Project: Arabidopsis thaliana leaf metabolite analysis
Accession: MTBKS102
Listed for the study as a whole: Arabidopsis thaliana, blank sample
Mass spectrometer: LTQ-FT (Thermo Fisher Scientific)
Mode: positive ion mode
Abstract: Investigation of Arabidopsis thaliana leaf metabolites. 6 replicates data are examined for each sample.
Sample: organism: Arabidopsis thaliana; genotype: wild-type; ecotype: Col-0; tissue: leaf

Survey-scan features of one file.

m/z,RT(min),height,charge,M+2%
424.093,10.62,4.9e3,-,-
437.973,10.64,2.7e4,-,-
404.035,10.65,1.3e4,-,-
610.293,10.65,7.1e3,-,-
308.021,10.69,2.3e4,2,-
210.061,10.70,1.4e4,-,-
438.980,10.72,4.2e4,-,-
409.019,10.72,3.3e4,-,-
215.016,10.72,1.5e4,-,-
599.057,10.72,1.0e4,-,-
407.043,10.72,9.9e3,-,-
424.106,10.73,1.3e4,-,-
424.093,10.73,4.3e3,-,-
215.016,10.75,8.2e3,-,-
249.206,10.76,1.8e4,-,-
423.008,10.76,1.5e4,-,-
309.004,10.76,1.2e4,-,-
378.039,10.76,9.8e3,-,-
1120.726,10.76,9.0e3,-,-
810.887,10.76,7.8e3,-,-
437.973,10.78,1.8e4,-,-
953.429,10.78,1.2e4,-,-
376.042,10.82,9.8e3,-,-
1104.707,10.82,4.8e3,-,-
540.612,10.87,7.7e3,-,-
811.919,10.95,1.3e4,-,-
818.412,10.95,5.0e3,-,-
1101.643,10.96,6.2e3,-,-
610.294,11.01,6.3e3,-,-
311.995,11.02,1.8e4,-,-
1146.754,11.04,9.9e3,1,-
249.206,11.09,1.8e4,-,-
311.995,11.13,2.3e4,-,-
1124.626,11.13,9.1e3,-,-
1126.687,11.13,8.5e3,-,-
378.039,11.13,7.3e3,-,-
611.287,11.15,7.7e3,-,-
249.206,11.16,1.7e4,-,-
309.004,11.21,8.9e3,-,-
377.041,11.23,1.2e4,-,-
249.206,11.24,1.8e4,-,-
424.106,11.29,4.2e4,-,-
236.184,11.29,1.6e4,-,-
271.188,11.29,9.5e3,-,-
307.585,11.29,9.0e3,-,-
307.086,11.29,5.8e3,-,-
249.206,11.30,1.7e4,-,-
223.464,11.30,7.4e3,-,-
1141.658,11.32,1.2e4,-,-
611.287,11.36,5.7e3,-,-
249.206,11.40,1.7e4,-,-
607.264,11.40,6.9e3,-,-
810.888,11.40,5.0e3,-,-
1101.643,11.41,4.4e3,-,-
1124.626,11.43,8.8e3,-,-
309.999,11.47,3.6e4,-,-
810.386,11.57,7.3e3,-,-
311.995,11.60,1.8e4,-,-
1120.729,11.60,1.0e4,-,-
810.889,11.63,6.8e3,-,-
424.106,11.64,3.3e4,-,-
309.004,11.66,9.0e3,-,-
611.287,11.67,9.1e3,-,-
271.188,11.69,1.1e4,-,-
236.184,11.70,2.0e4,-,-
810.386,11.78,7.5e3,-,-
611.287,11.78,7.4e3,-,-
309.993,11.78,4.7e3,-,-
235.183,11.81,1.8e4,-,-
1146.755,11.81,8.8e3,-,-
236.184,11.83,1.6e4,-,-
540.612,11.88,1.3e4,-,-
607.265,11.88,8.9e3,-,-
249.206,11.89,2.0e4,-,-
609.290,11.94,1.1e4,-,-
311.996,11.97,1.7e4,-,-
1123.733,11.97,6.1e3,-,-
610.295,12.03,5.5e3,-,-
376.030,12.06,5.2e3,-,-
1139.651,12.17,3.8e4,-,-
540.947,12.17,1.8e4,-,-
1101.643,12.17,6.3e3,-,-
268.104,12.18,2.9e4,-,-
249.206,12.18,1.8e4,-,-
1124.627,12.21,1.2e4,-,-
235.173,12.21,6.2e3,-,-
268.104,12.23,1.7e4,-,-
1141.656,12.24,1.2e4,-,-
376.031,12.29,7.0e3,-,-
311.995,12.34,2.7e4,-,-
236.184,12.35,2.7e4,-,-
235.178,12.35,1.7e4,-,-
249.206,12.37,1.7e4,-,-
235.183,12.40,3.4e4,-,-
540.612,12.41,2.0e4,-,-
372.114,12.43,1.4e4,-,-
607.264,12.43,1.1e4,-,-
377.041,12.44,2.1e4,-,-
249.206,12.50,2.2e4,-,-
380.032,12.52,2.6e4,-,-
379.038,12.52,1.6e4,-,-
609.263,12.52,9.7e3,-,-
1140.655,12.54,2.6e4,-,-
380.301,12.57,1.4e4,-,-
1232.788,12.58,1.3e4,-,-
610.294,12.60,5.9e3,-,-
235.182,12.61,2.2e4,-,-
310.000,12.61,1.1e4,-,-
611.287,12.61,1.1e4,-,-
1146.750,12.66,9.4e3,-,-
818.411,12.68,7.8e3,-,-
309.004,12.69,8.2e3,-,-
1101.640,12.69,8.2e3,-,-
412.144,12.69,6.3e3,-,-
609.263,12.77,7.5e3,-,-
271.188,12.88,9.3e3,-,-
376.040,12.92,3.8e4,-,-
438.117,12.95,8.9e3,-,-
540.612,12.97,9.6e3,-,-
249.206,13.03,1.6e4,-,-
235.182,13.05,2.4e4,-,-
540.947,13.09,9.3e3,-,-
376.031,13.14,7.4e3,-,-
311.995,13.15,1.8e4,-,-
236.184,13.17,2.0e4,-,-
308.003,13.17,9.0e3,-,-
378.029,13.17,4.9e3,-,-
249.206,13.25,1.6e4,-,-
818.412,13.26,7.8e3,-,-
377.041,13.26,7.6e3,-,-
309.004,13.28,1.1e4,-,-
810.386,13.28,6.1e3,-,-
1141.656,13.31,7.6e3,-,-
1147.758,13.35,8.4e3,-,-
342.141,13.39,1.5e4,-,-
236.184,13.42,1.8e4,-,-
249.206,13.42,1.8e4,-,-
378.028,13.42,5.5e3,-,-
377.041,13.43,1.3e4,-,-
1120.729,13.45,1.5e4,-,-
810.887,13.45,6.8e3,-,-
307.995,13.51,4.6e3,-,-
540.612,13.52,1.9e4,-,-
1146.753,13.52,1.3e4,-,-
311.995,13.54,2.1e4,-,-
607.264,13.54,7.7e3,-,-
376.055,13.54,5.5e3,-,-
376.041,13.55,1.1e4,-,-
321.040,13.57,2.0e4,-,-
483.066,13.60,3.5e4,-,-
335.029,13.60,1.8e4,-,-
818.912,13.60,7.7e3,-,-
323.069,13.62,1.0e4,-,-
540.946,13.62,9.4e3,-,-
351.001,13.63,1.2e4,-,-
378.039,13.63,9.4e3,-,-
376.032,13.63,5.0e3,-,-
349.993,13.65,1.9e4,-,-
282.155,13.68,1.9e4,-,-
311.995,13.71,1.8e4,-,-
953.433,13.71,1.4e4,-,-
311.001,13.71,1.1e4,-,-
810.387,13.71,6.6e3,-,-
611.287,13.74,8.1e3,-,-
249.206,13.75,1.8e4,-,-
236.184,13.79,1.4e4,-,-
377.041,13.80,1.2e4,-,-
1101.642,13.80,6.6e3,-,-
271.188,13.83,9.4e3,-,-
307.994,13.83,4.3e3,-,-
236.184,13.86,1.5e4,-,-
282.155,13.88,1.7e4,-,-
309.999,13.89,4.0e4,-,-
534.088,13.92,1.7e4,-,-
249.206,13.94,1.7e4,-,-
378.036,13.96,3.0e4,-,-
821.406,13.96,7.1e3,-,-
609.264,14.00,7.3e3,-,-
540.612,14.02,9.4e3,-,-
810.888,14.06,7.8e3,-,-
376.041,14.08,1.1e4,-,-
378.039,14.09,6.5e3,-,-
249.206,14.14,1.9e4,-,-
309.993,14.19,5.9e3,-,-
325.139,14.20,1.4e4,-,-
810.386,14.25,6.6e3,2,-
307.996,14.26,5.0e3,-,-
540.612,14.28,9.9e3,-,-
376.031,14.28,6.9e3,-,-
609.295,14.31,9.3e3,-,-
249.208,14.33,5.5e3,-,-
1101.643,14.37,5.7e3,-,-
308.002,14.42,4.5e4,-,-
1125.631,14.42,5.5e3,-,-
249.206,14.43,1.7e4,-,-
811.442,14.43,7.0e3,-,-
438.118,14.46,1.6e4,-,-
611.287,14.48,8.7e3,-,-
249.206,14.51,1.8e4,-,-
540.947,14.51,8.5e3,-,-
